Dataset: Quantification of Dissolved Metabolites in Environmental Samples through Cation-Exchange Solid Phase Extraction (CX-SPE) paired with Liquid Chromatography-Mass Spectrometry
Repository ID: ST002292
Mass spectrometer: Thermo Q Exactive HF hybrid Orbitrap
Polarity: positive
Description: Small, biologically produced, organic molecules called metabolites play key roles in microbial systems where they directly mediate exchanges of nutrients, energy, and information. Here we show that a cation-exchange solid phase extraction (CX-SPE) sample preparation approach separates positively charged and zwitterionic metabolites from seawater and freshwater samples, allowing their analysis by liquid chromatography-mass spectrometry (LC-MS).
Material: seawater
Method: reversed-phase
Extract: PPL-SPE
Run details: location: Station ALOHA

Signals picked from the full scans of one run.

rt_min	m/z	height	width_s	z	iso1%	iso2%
0.71	510.710	1.1e6	2	-	-	-
0.71	448.757	1.0e6	2	-	-	-
0.71	452.751	1.0e6	2	-	-	-
0.71	276.878	9.8e5	1	-	-	-
0.71	400.827	8.9e5	1	-	-	-
0.71	342.868	8.9e5	1	-	-	-
0.71	402.824	8.7e5	1	-	-	-
0.71	252.887	7.2e5	2	-	-	-
0.71	460.783	7.0e5	1	-	-	-
0.71	262.915	7.0e5	1	-	-	-
0.71	157.047	6.9e5	10	-	-	-
0.71	624.630	6.6e5	2	-	-	-
0.71	310.845	6.5e5	2	-	-	-
0.71	518.741	6.1e5	1	-	-	-
0.71	336.834	5.8e5	2	-	-	-
0.71	290.866	5.7e5	2	-	-	-
0.73	222.879	1.8e6	8	-	-	-
0.73	377.145	1.7e6	3	-	-	-
0.73	280.837	1.2e6	7	-	-	-
0.73	338.796	7.8e5	6	-	-	-
0.73	340.793	7.7e5	7	-	-	-
0.73	398.752	6.1e5	6	-	-	-
0.73	224.876	5.9e5	7	-	-	-
0.73	93.022	1.3e7	7	1	2	37
0.73	269.125	2.7e6	2	1	9	5
0.73	135.066	1.7e6	2	-	-	-
0.74	164.920	6.8e6	6	-	-	-
0.75	142.939	1.9e6	9	-	-	-
0.75	180.008	2.2e6	5	-	-	-
0.75	102.092	2.2e6	11	-	-	-
0.75	212.074	2.2e6	16	-	-	-
0.77	181.011	1.3e8	5	1	0	-
0.77	182.015	4.2e6	5	1	12	-
0.77	124.041	9.4e5	8	1	8	-
0.78	187.058	5.6e5	4	-	-	-
0.78	120.024	5.0e6	8	1	2	6
0.78	143.040	4.9e6	7	1	4	-
0.78	158.003	4.0e6	11	1	4	-
0.78	130.008	2.2e6	10	-	-	-
0.78	148.018	1.4e6	10	-	-	-
0.78	102.013	1.1e6	6	-	-	-
0.79	118.123	9.7e5	4	1	7	-
0.80	176.013	8.2e5	11	-	-	-
0.81	397.020	1.3e6	3	1	12	-
0.81	375.038	4.6e6	3	1	11	2
0.81	229.043	8.7e5	3	2	20	-
0.81	237.031	6.6e5	3	2	22	-
0.81	141.047	6.4e5	4	-	-	-
0.82	353.056	1.8e7	3	1	11	1
0.83	151.061	6.0e5	6	-	-	-
0.84	154.990	8.5e5	10	-	-	-
0.84	110.020	7.5e5	10	-	-	-
0.85	124.076	8.6e5	3	-	-	-
0.86	116.107	1.2e6	5	1	6	-
0.87	129.052	7.1e5	7	-	-	-
0.88	141.074	2.0e7	2	1	7	2
0.88	142.080	6.2e6	2	1	7	-
0.88	138.055	9.0e5	3	1	7	-
0.90	153.074	2.0e7	2	1	5	-
0.90	171.084	1.9e7	2	1	5	-
0.90	133.099	4.1e6	2	1	5	-
0.90	172.088	1.6e6	2	-	-	-
0.90	154.077	1.5e6	2	-	-	-
0.90	195.027	7.9e5	2	-	-	-
0.90	132.102	1.2e7	2	1	6	2
0.90	224.149	1.6e6	2	-	-	-
0.90	166.086	7.8e5	2	-	-	-
0.90	151.073	7.3e5	2	-	-	-
0.90	204.123	6.7e5	2	-	-	-
0.91	102.128	2.1e6	2	-	-	-
0.91	130.050	1.4e6	1	-	-	-
0.91	203.089	1.2e6	2	-	-	-
0.91	298.186	8.8e5	2	-	-	-
0.91	407.203	7.4e5	2	-	-	-
0.91	224.128	7.1e5	2	-	-	-
0.91	138.091	6.9e5	2	-	-	-
0.91	139.050	3.3e6	2	-	-	-
0.92	117.041	1.6e7	1	1	3	-
0.92	116.035	8.7e6	2	-	-	-
0.92	236.149	3.3e6	2	1	9	-
0.92	136.062	1.1e6	2	-	-	-
0.92	190.107	9.2e5	2	-	-	-
0.92	261.145	7.1e5	2	-	-	-
0.92	201.073	6.4e5	2	-	-	-
0.92	144.138	5.6e5	2	-	-	-
0.92	94.066	2.3e7	2	1	6	-
0.92	263.110	1.2e6	2	-	-	-
0.92	202.033	9.9e5	2	-	-	-
0.92	123.081	6.3e5	2	-	-	-
0.93	108.081	3.7e6	4	1	7	-
0.93	155.054	3.6e6	2	-	-	-
0.93	173.078	2.6e7	2	1	6	1
0.93	151.096	6.4e6	2	1	6	-
0.93	196.154	2.1e6	2	1	7	-
0.93	168.123	1.7e6	2	-	-	-
0.94	187.058	7.1e6	2	-	-	-
0.94	182.102	8.7e5	2	-	-	-
0.94	165.076	7.4e5	2	-	-	-
0.95	233.100	9.9e5	2	-	-	-
0.95	160.097	6.7e5	2	-	-	-
0.96	268.176	1.1e6	2	1	11	-
0.98	342.212	6.3e5	3	-	-	-
0.98	136.076	5.7e5	3	-	-	-
0.99	182.081	2.1e6	2	1	8	-
0.99	123.044	8.6e5	80	-	-	-
0.99	130.086	5.8e5	5	-	-	-
0.99	156.138	1.4e6	2	1	9	-
1.00	237.087	8.8e5	4	-	-	-
1.00	247.115	1.8e6	2	1	9	-
1.00	225.133	8.5e5	2	-	-	-
1.02	157.047	5.6e5	3	-	-	-
1.02	121.040	8.0e6	2	1	5	-
1.02	139.050	5.4e6	2	1	6	-
1.02	100.112	3.1e6	3	1	6	-
1.02	209.043	1.7e6	2	-	-	-
1.02	140.071	6.7e5	4	-	-	-
1.03	307.136	7.9e5	3	-	-	-
1.03	110.060	7.6e5	3	-	-	-
1.04	273.089	8.7e5	2	1	22	-
1.06	158.961	1.4e6	63	-	-	-
1.06	99.513	5.7e5	3	-	-	-
1.07	111.021	6.5e5	3	-	-	-
1.07	217.105	4.4e7	2	1	8	1
1.07	195.123	2.4e7	2	1	8	-
1.07	240.180	8.4e6	2	1	10	-
1.07	212.149	1.8e6	2	1	8	-
1.07	280.175	1.5e6	2	1	13	-
1.08	95.061	6.8e5	2	-	-	-
1.08	131.075	3.7e7	2	1	5	-
1.08	135.047	1.1e6	2	-	-	-
1.08	137.046	8.7e5	2	-	-	-
1.08	256.054	5.9e5	2	-	-	-
1.09	231.084	1.3e7	2	1	8	1
1.09	209.102	3.8e6	2	1	9	-
1.09	254.160	3.2e6	2	1	9	-
1.09	146.555	1.1e6	2	-	-	-
1.09	226.128	1.0e6	2	-	-	-
1.09	157.084	6.5e5	4	-	-	-
1.09	277.126	5.6e5	3	-	-	-
1.10	128.071	7.5e5	3	-	-	-
1.11	195.113	1.3e6	2	1	9	-
1.12	174.136	3.4e6	3	1	8	-
1.12	128.131	1.8e6	3	1	7	-
1.12	312.202	9.1e5	3	1	13	-
1.13	252.144	6.8e5	3	-	-	-
1.13	166.086	7.4e6	3	1	9	-
1.13	120.081	5.5e6	3	1	8	-
1.16	122.097	1.6e6	3	1	9	-
1.17	171.063	7.6e5	3	-	-	-
1.18	103.087	2.1e6	3	-	-	-
1.18	269.159	8.3e5	3	-	-	-
1.19	291.141	9.9e5	3	1	12	-
1.19	286.186	5.8e5	3	-	-	-
1.20	187.094	1.0e6	3	1	7	-
1.22	157.084	8.4e5	2	-	-	-
1.22	135.102	6.2e5	3	-	-	-
1.23	130.008	6.5e5	76	-	-	-
1.23	201.073	1.3e6	3	1	8	-
1.27	128.143	1.6e6	3	1	8	-
1.29	194.118	2.3e6	3	1	9	-
1.30	138.128	2.0e6	3	1	9	-
1.30	143.107	8.0e5	3	-	-	-
1.32	239.149	2.7e7	2	1	11	1
1.32	284.207	1.1e7	2	1	13	1
1.32	256.175	1.0e7	2	1	11	1
1.32	261.131	2.0e7	2	1	11	1
1.33	277.105	6.2e5	2	-	-	-
1.33	100.076	5.2e6	3	1	5	-
1.35	275.110	5.4e6	3	1	10	-
1.35	253.128	4.0e6	3	1	10	-
1.35	270.155	3.8e6	3	1	11	-
1.35	298.186	3.3e6	3	1	12	-
1.38	324.202	1.0e6	3	1	15	-
1.39	113.964	1.0e7	2	1	2	5
1.39	110.020	7.6e6	1	-	-	-
1.39	154.990	7.0e6	1	1	2	6
1.39	182.985	6.8e6	1	-	-	-
1.39	98.512	5.8e6	1	-	-	-
1.39	131.974	3.5e6	1	-	-	-
1.39	141.959	3.0e6	1	-	-	-
1.39	159.969	2.8e6	1	-	-	-
1.39	172.956	2.6e6	1	-	-	-
1.39	111.021	1.3e6	1	-	-	-
1.39	99.513	9.4e5	1	-	-	-
1.39	174.953	7.3e5	1	-	-	-
1.39	149.940	7.3e5	1	-	-	-
1.39	126.972	7.0e5	1	-	-	-
1.39	196.048	6.2e5	1	-	-	-
1.39	112.018	5.8e5	2	-	-	-
1.40	356.228	6.8e5	3	1	16	-
1.40	296.170	9.4e5	3	1	14	-
1.42	239.175	1.9e6	3	1	12	-
1.46	130.065	1.0e6	3	1	12	-
1.47	330.212	1.6e6	3	1	14	-
1.47	335.168	7.6e5	3	1	13	-
1.47	313.186	6.8e5	3	1	15	-
1.48	215.089	2.0e6	3	-	-	-
1.49	130.159	2.2e7	3	1	0	-
1.49	131.162	2.0e6	3	1	3	-
1.49	154.032	6.8e5	3	-	-	-
1.51	209.138	3.9e6	3	1	10	-
1.51	231.120	3.3e6	3	1	8	2
1.51	226.165	1.4e6	3	1	8	-
1.52	254.196	1.7e6	3	1	9	-
1.54	240.144	7.9e5	3	1	9	-
1.54	268.175	6.1e5	3	1	11	-
1.55	245.099	8.9e5	3	1	8	-
1.60	245.186	7.8e5	3	1	15	-
1.64	114.092	2.2e7	4	1	6	-
1.64	300.202	2.0e7	3	1	13	1
1.64	328.233	5.8e6	3	1	14	-
1.64	283.175	1.1e7	3	1	12	1
1.64	305.157	1.0e7	3	1	13	1
1.68	314.181	5.4e6	3	1	13	2
1.68	297.154	1.9e6	3	1	13	-
1.68	342.212	1.5e6	3	1	14	-
1.68	319.136	1.9e6	3	1	13	-
1.69	136.112	1.2e6	4	1	9	-
1.70	102.092	1.9e6	4	1	5	-
1.71	192.138	6.1e5	3	1	24	-
1.75	156.138	9.4e5	3	1	8	-
1.75	340.197	1.0e6	3	1	14	-
1.77	215.125	1.1e6	6	1	10	-
1.77	368.228	6.7e5	4	1	19	-
1.79	130.159	3.6e7	3	1	0	-
1.79	131.162	3.1e6	3	1	4	-
1.84	374.239	2.1e6	3	1	16	2
1.85	379.194	6.9e5	3	1	17	-
1.93	259.115	9.6e5	3	1	11	-
1.93	237.133	5.7e5	3	1	10	-
1.93	254.160	5.6e5	3	1	10	-
1.95	270.191	3.2e6	3	1	12	-
1.95	275.146	2.6e6	4	1	11	-
1.95	253.165	2.4e6	3	1	11	-
1.95	298.222	1.6e6	3	1	14	-
1.99	227.175	1.2e6	3	1	11	-
1.99	284.170	8.1e5	3	1	11	-
2.02	151.091	2.0e6	1	-	-	-
2.04	169.102	3.4e6	3	1	15	-
2.04	151.091	2.8e6	2	1	14	-
2.04	191.084	6.6e5	3	1	18	-
2.04	149.023	6.3e5	5	1	9	-
2.05	150.085	9.2e5	4	-	-	-
2.05	168.096	8.3e5	4	-	-	-
2.11	344.228	1.7e7	3	1	15	1
2.11	327.201	4.3e6	3	1	13	1
2.12	372.259	2.5e6	3	1	17	-
2.12	349.183	5.5e6	4	1	14	1
2.17	358.207	5.2e6	3	1	14	2
2.17	363.163	1.0e6	4	1	15	-
2.17	386.239	8.4e5	3	1	16	-
2.17	341.181	8.2e5	3	1	14	-
2.20	231.116	1.1e6	159	1	13	-
2.21	214.089	9.4e7	214	1	11	5
2.21	95.050	6.2e6	188	-	-	-
2.21	158.027	4.8e6	204	1	6	1
2.21	141.000	2.9e6	204	1	7	5
2.21	176.554	1.2e6	147	2	19	-
2.22	249.157	5.7e6	5	-	-	-
2.22	272.233	4.9e6	4	-	-	-
2.22	100.113	2.2e6	6	1	6	-
2.22	209.165	1.1e6	4	1	13	-
2.22	227.175	8.1e7	4	1	13	1
2.22	453.344	8.7e5	3	1	27	-
2.23	475.326	9.9e5	4	1	24	-
2.23	250.161	6.8e5	5	-	-	-
2.23	273.237	6.7e5	5	-	-	-
2.25	384.223	8.8e5	3	1	16	-
2.26	151.035	8.3e5	227	-	-	-
2.39	418.265	2.4e6	4	1	19	3
2.39	423.220	7.5e5	5	1	19	-
2.56	192.115	7.1e5	4	1	10	33
2.57	194.154	1.4e6	4	1	12	-
2.60	314.217	1.7e6	5	-	-	-
2.60	319.173	1.1e6	7	1	14	-
2.74	143.997	2.1e6	225	-	-	-
2.80	388.254	1.1e7	5	1	18	2
2.80	393.209	3.5e6	6	-	-	-
2.80	416.285	1.7e6	5	1	21	2
2.80	371.228	2.0e6	5	1	16	2
2.83	394.213	5.9e5	8	-	-	-
2.89	402.233	3.4e6	4	1	17	3
2.92	259.148	1.1e6	161	-	-	-
2.96	163.133	8.4e5	5	1	8	-
3.04	228.069	6.6e5	284	-	-	-
3.05	196.091	1.1e6	4	-	-	-
3.05	150.085	9.8e5	4	-	-	-
3.20	462.291	2.5e6	5	1	19	-
3.21	467.247	7.4e5	6	1	20	-
3.35	135.097	7.1e5	4	-	-	-
3.50	358.244	9.4e5	5	1	17	-
3.56	273.167	1.1e6	9	1	15	-
3.56	251.185	1.0e6	8	1	13	-
3.63	437.236	3.0e6	6	1	18	3
3.64	432.280	1.4e7	4	1	19	3
3.64	415.254	2.2e6	4	1	19	3
3.64	460.312	1.7e6	4	1	23	-
3.65	113.060	6.2e5	4	1	7	-
3.72	446.260	3.5e6	3	1	19	3
3.72	217.107	3.4e6	4	1	9	-
3.72	239.089	9.7e5	4	1	9	-
3.72	173.081	6.6e5	2	1	9	-
3.73	262.165	1.1e6	4	1	13	-
3.73	234.134	8.0e5	4	1	12	-
3.75	489.302	8.4e5	4	1	21	-
3.75	472.276	6.7e5	4	1	22	-
3.86	489.291	6.1e5	3	1	25	6
3.86	506.318	5.3e6	3	1	22	4
3.87	511.273	8.8e5	5	1	24	5
3.90	170.118	6.2e5	3	1	11	-
4.04	183.102	8.0e5	3	1	9	-
4.04	392.205	7.7e5	3	1	19	34
4.04	165.091	5.6e5	4	1	11	-
4.12	402.270	6.0e5	4	1	17	-
4.15	476.307	2.0e7	3	1	22	4
4.15	504.338	2.1e6	3	1	22	5
4.15	481.262	2.9e6	5	1	21	4
4.15	459.280	2.8e6	3	1	21	4
4.20	533.328	9.6e5	3	1	24	-
4.20	516.302	6.3e5	3	1	26	-
4.22	490.286	3.0e6	3	1	21	4
4.24	383.153	3.3e6	3	1	13	3
4.27	550.344	5.7e6	3	1	24	5
4.27	555.299	9.7e5	3	1	26	4
4.27	533.317	6.5e5	3	1	26	-
4.43	273.181	1.4e6	3	1	15	-
4.51	520.333	1.8e7	3	1	24	4
4.51	503.307	2.4e6	3	1	25	5
4.51	548.365	1.5e6	3	1	27	5
4.51	577.355	6.0e5	3	1	30	-
4.52	525.289	2.7e6	4	1	25	4
4.56	436.231	1.1e6	3	1	21	30
4.57	594.370	3.0e6	2	1	28	6
4.58	534.313	2.0e6	3	1	24	4
4.62	340.260	9.8e5	3	1	19	-
4.71	197.117	1.2e6	3	1	10	-
4.74	287.197	1.7e6	2	1	14	-
4.78	166.080	8.9e5	3	1	9	-
4.79	564.359	8.3e6	3	1	28	5
4.79	592.391	5.8e5	3	1	32	-
4.80	198.128	3.9e7	4	1	16	1
4.80	91.055	3.3e6	4	1	8	-
4.80	569.315	1.3e6	4	1	26	5
4.80	547.333	1.1e6	3	1	25	5
4.80	181.101	7.8e5	3	1	17	-
4.82	638.396	7.6e5	3	1	34	6
4.87	578.339	7.6e5	2	1	28	-
4.90	151.055	2.4e6	4	2	14	-
4.91	181.102	1.6e7	4	1	17	2
4.91	134.090	3.6e6	4	1	8	5
4.91	135.097	2.2e6	4	1	11	-
4.91	182.106	1.8e6	3	1	14	-
4.91	133.084	1.7e6	4	1	9	17
4.91	265.055	5.6e5	3	1	10	-
4.91	171.568	1.7e6	4	2	13	-
4.91	180.096	1.5e6	4	-	-	-
4.93	372.250	1.0e6	2	1	18	-
4.95	480.258	1.3e6	3	1	23	32
5.02	608.386	1.5e6	3	1	29	6
5.05	309.227	1.0e6	6	1	15	-
5.07	331.209	8.7e5	6	1	15	-
5.16	209.201	1.1e6	21	-	-	-
5.24	524.284	1.1e6	3	1	25	27
5.32	150.085	2.6e6	4	1	8	-
5.33	149.060	7.0e5	3	1	11	-
5.39	151.091	1.3e6	4	1	10	-
5.44	373.234	3.2e6	2	1	19	1
5.44	418.291	5.6e5	2	1	20	-
5.47	118.087	1.1e6	942	-	-	-
5.83	171.138	1.5e6	3	1	9	-
5.85	199.133	6.9e5	3	1	11	-
5.86	244.191	6.4e5	3	1	13	-
5.86	181.122	6.0e5	3	1	11	-
6.00	151.035	6.0e5	389	-	-	-
6.01	453.344	8.1e7	3	1	25	3
6.01	475.326	2.2e7	2	1	25	3
6.01	227.175	1.3e7	2	2	29	-
6.01	470.370	8.0e6	3	1	24	4
6.01	97.992	5.4e6	588	1	3	-
6.01	246.149	2.1e6	2	2	26	-
6.01	90.526	1.2e6	312	-	-	-
6.01	537.296	6.6e5	2	1	21	-
6.02	498.402	1.3e7	3	1	26	4
6.02	111.040	3.9e6	297	-	-	-
6.17	268.170	2.7e6	3	1	19	2
6.19	200.147	5.6e5	91	-	-	-
6.36	188.563	9.3e5	2	-	-	-
6.36	118.065	9.2e6	646	1	8	-
6.36	95.050	2.0e6	52	-	-	-
6.36	171.149	1.4e6	18	-	-	-
6.38	285.106	6.9e5	3	1	19	-
6.68	209.201	6.6e5	64	1	14	-
6.90	298.157	9.1e5	2	1	23	4
6.97	95.050	9.0e5	23	-	-	-
7.02	192.138	6.9e5	3	1	13	-
7.03	213.149	6.0e5	3	1	12	-
7.08	298.157	7.4e5	3	1	27	-
7.08	185.154	3.4e6	3	1	12	-
7.15	302.115	1.2e6	3	1	13	-
7.15	257.058	8.1e5	3	1	12	-
